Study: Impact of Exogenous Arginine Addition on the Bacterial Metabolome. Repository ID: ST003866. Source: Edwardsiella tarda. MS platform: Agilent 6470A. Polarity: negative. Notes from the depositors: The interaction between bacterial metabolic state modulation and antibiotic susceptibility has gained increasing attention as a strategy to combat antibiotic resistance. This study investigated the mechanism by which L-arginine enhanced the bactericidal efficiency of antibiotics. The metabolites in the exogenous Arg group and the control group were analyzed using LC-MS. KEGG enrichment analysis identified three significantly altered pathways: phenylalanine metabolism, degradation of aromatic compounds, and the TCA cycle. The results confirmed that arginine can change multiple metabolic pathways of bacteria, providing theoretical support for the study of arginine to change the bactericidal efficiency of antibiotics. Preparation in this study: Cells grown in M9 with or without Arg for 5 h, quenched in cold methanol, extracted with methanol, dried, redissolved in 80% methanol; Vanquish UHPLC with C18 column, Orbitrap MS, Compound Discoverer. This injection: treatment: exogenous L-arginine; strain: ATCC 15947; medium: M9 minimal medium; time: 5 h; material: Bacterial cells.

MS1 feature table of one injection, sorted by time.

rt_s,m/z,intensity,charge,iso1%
627,435.176,8.0e5,-,-
627,595.169,7.7e5,-,-
627,115.942,7.7e5,-,-
627,693.472,6.2e5,-,-
627,226.994,4.0e5,-,-
627,640.217,2.4e6,-,-
627,775.189,2.2e6,1,31
627,435.196,1.7e6,-,-
627,435.317,1.3e6,-,-
627,843.177,1.2e6,-,-
627,589.183,9.8e5,1,38
627,561.198,8.8e5,-,-
627,565.209,5.1e5,-,-
627,593.208,4.7e5,-,-
627,558.283,4.6e5,-,-
628,432.546,2.8e6,-,-
628,433.541,6.5e5,-,-
628,629.186,5.9e5,1,33
628,248.967,4.8e5,-,-
629,697.173,4.5e5,-,-
630,634.453,2.7e6,1,25
630,118.925,1.1e6,-,-
630,130.948,6.1e5,-,-
630,979.152,5.4e5,-,-
630,116.952,4.1e5,-,-
631,435.074,1.3e6,-,-
632,577.276,8.6e5,1,31
632,506.324,4.0e5,-,-
633,118.925,1.2e6,-,-
633,112.962,1.1e6,-,-
634,436.273,8.0e5,-,-
634,130.971,6.6e5,-,-
635,435.281,1.2e6,-,-
636,323.013,3.9e5,-,-
636,437.983,3.9e5,-,-
636,165.040,3.2e6,-,-
636,701.438,5.6e5,1,44
636,297.046,3.9e5,-,-
637,149.008,1.2e6,-,-
637,674.477,8.5e5,1,39
637,130.917,5.4e5,-,-
637,435.428,5.1e5,-,-
637,224.027,3.9e5,-,-
637,403.225,1.5e6,1,28
637,443.247,1.2e6,1,38
638,349.236,5.9e5,-,-
638,115.915,4.9e5,-,-
638,223.028,2.4e6,-,-
638,112.963,1.2e6,-,-
638,313.078,9.1e5,1,24
638,115.896,8.0e5,-,-
638,463.246,6.2e5,-,-
638,384.947,4.4e5,-,-
639,118.925,1.1e6,-,-
640,239.059,1.7e6,-,-
640,394.890,1.5e6,-,-
640,190.927,1.4e6,-,-
640,326.903,7.3e5,-,-
642,435.267,7.5e5,-,-
642,116.904,4.5e5,-,-
642,105.813,4.1e5,-,-
643,559.226,1.6e6,1,33
643,627.214,1.0e6,1,30
643,695.202,5.6e5,-,-
643,393.277,1.0e6,1,26
643,457.226,8.5e5,1,38
643,440.223,5.2e5,-,-
644,130.949,8.8e5,-,-
645,118.925,1.2e6,-,-
645,130.971,7.2e5,-,-
645,116.931,4.1e5,-,-
645,521.287,4.0e5,-,-
646,130.915,6.0e5,-,-
646,773.589,2.3e6,1,64
646,489.277,1.9e6,1,30
648,283.110,7.2e5,-,-
648,585.242,1.9e6,1,28
648,112.977,4.4e5,-,-
649,653.230,1.1e6,1,34
649,721.218,6.0e5,-,-
649,112.317,4.1e5,-,-
651,112.962,1.2e6,-,-
651,115.896,7.5e5,-,-
651,690.879,6.1e5,-,-
653,115.915,5.2e5,-,-
654,492.774,2.8e6,2,38
654,115.943,7.3e5,-,-
655,758.867,5.7e5,-,-
655,987.562,4.0e5,-,-
655,250.964,8.0e5,-,-
655,444.891,6.8e5,-,-
656,782.832,4.1e5,-,-
657,662.477,3.3e6,1,39
657,113.988,2.6e6,-,-
657,114.989,1.1e6,-,-
657,376.903,8.5e5,-,-
658,238.931,2.8e6,-,-
658,118.925,1.2e6,-,-
658,730.465,4.2e5,1,45
659,112.963,1.3e6,-,-
659,590.902,5.4e5,-,-
660,382.925,3.9e5,-,-
661,1064.812,3.8e5,-,-
662,385.938,1.8e6,-,-
662,860.849,1.4e6,-,-
662,1025.587,1.1e6,-,-
662,170.943,1.1e6,-,-
662,181.975,8.7e5,-,-
662,657.889,8.2e5,-,-
662,522.914,6.1e5,-,-
662,333.937,4.5e5,-,-
662,494.910,1.0e6,-,-
662,130.937,5.1e5,-,-
662,622.892,3.9e5,-,-
663,928.837,8.9e5,-,-
663,714.845,7.6e5,-,-
663,112.992,6.2e5,-,-
663,536.884,4.9e5,-,-
663,442.893,2.1e6,-,-
664,317.951,2.5e6,-,-
664,646.856,1.0e6,-,-
664,318.952,9.5e5,-,-
664,606.856,8.4e5,1,22
664,630.886,7.8e5,-,-
664,386.939,7.7e5,-,-
664,342.872,7.6e5,-,-
664,403.894,4.4e5,-,-
665,374.906,2.8e6,-,-
665,512.790,2.0e6,-,-
665,510.881,1.9e6,-,-
665,470.881,1.8e6,1,17
665,410.860,7.2e5,-,-
665,454.926,7.1e5,-,-
665,996.825,5.5e5,-,-
665,999.571,5.3e5,-,-
665,274.885,5.3e5,-,-
665,826.856,4.3e5,-,-
665,546.834,4.0e5,-,-
665,578.869,1.5e6,1,12
665,314.938,3.9e5,-,-
666,358.935,3.8e5,-,-
666,453.926,1.8e6,-,-
666,499.281,1.5e6,2,61
666,308.915,1.2e6,-,-
666,541.270,8.7e5,-,-
666,424.246,8.5e5,-,-
666,698.873,6.1e5,-,-
666,674.843,5.4e5,-,-
666,332.922,4.8e5,-,-
667,402.893,2.5e6,-,-
667,118.925,1.3e6,-,-
667,538.868,1.1e6,1,23
667,562.898,1.0e6,-,-
667,513.292,6.9e5,-,-
667,252.903,5.6e5,-,-
667,700.493,4.8e5,1,41
667,182.987,4.3e5,-,-
667,599.529,3.8e5,-,-
668,112.964,1.1e6,-,-
668,113.008,1.1e6,-,-
668,604.871,4.0e5,-,-
668,792.861,2.2e6,-,-
668,266.919,1.8e6,1,13
668,985.555,1.7e6,-,-
669,249.963,2.0e6,-,-
669,585.242,2.0e6,1,29
669,281.248,1.5e6,1,25
669,426.923,1.3e6,-,-
669,115.942,9.8e5,-,-
669,521.913,1.4e6,-,-
669,653.230,1.2e6,1,28
669,116.950,5.4e5,-,-
669,478.847,5.1e5,-,-
670,721.218,6.7e5,1,32
671,394.890,2.2e6,-,-
671,451.273,1.5e6,-,-
671,146.937,8.6e5,-,-
671,396.890,7.0e5,-,-
671,462.878,6.5e5,-,-
671,530.865,4.7e5,-,-
671,190.928,3.1e6,-,-
671,326.903,1.2e6,-,-
671,112.990,7.3e5,-,-
671,290.948,4.9e5,-,-
672,334.906,2.7e6,1,15
672,115.896,9.7e5,-,-
672,240.928,9.7e5,-,-
672,723.536,9.4e5,1,48
672,637.589,8.7e5,1,44
672,130.915,7.4e5,-,-
672,295.264,5.9e5,-,-
672,130.938,5.8e5,-,-
672,116.904,5.3e5,-,-
672,520.300,4.2e5,-,-
672,512.878,6.3e5,-,-
673,188.902,4.1e5,-,-
674,258.916,1.0e6,-,-
674,468.897,4.2e5,-,-
674,519.296,1.6e6,-,-
674,1039.602,5.6e5,1,59
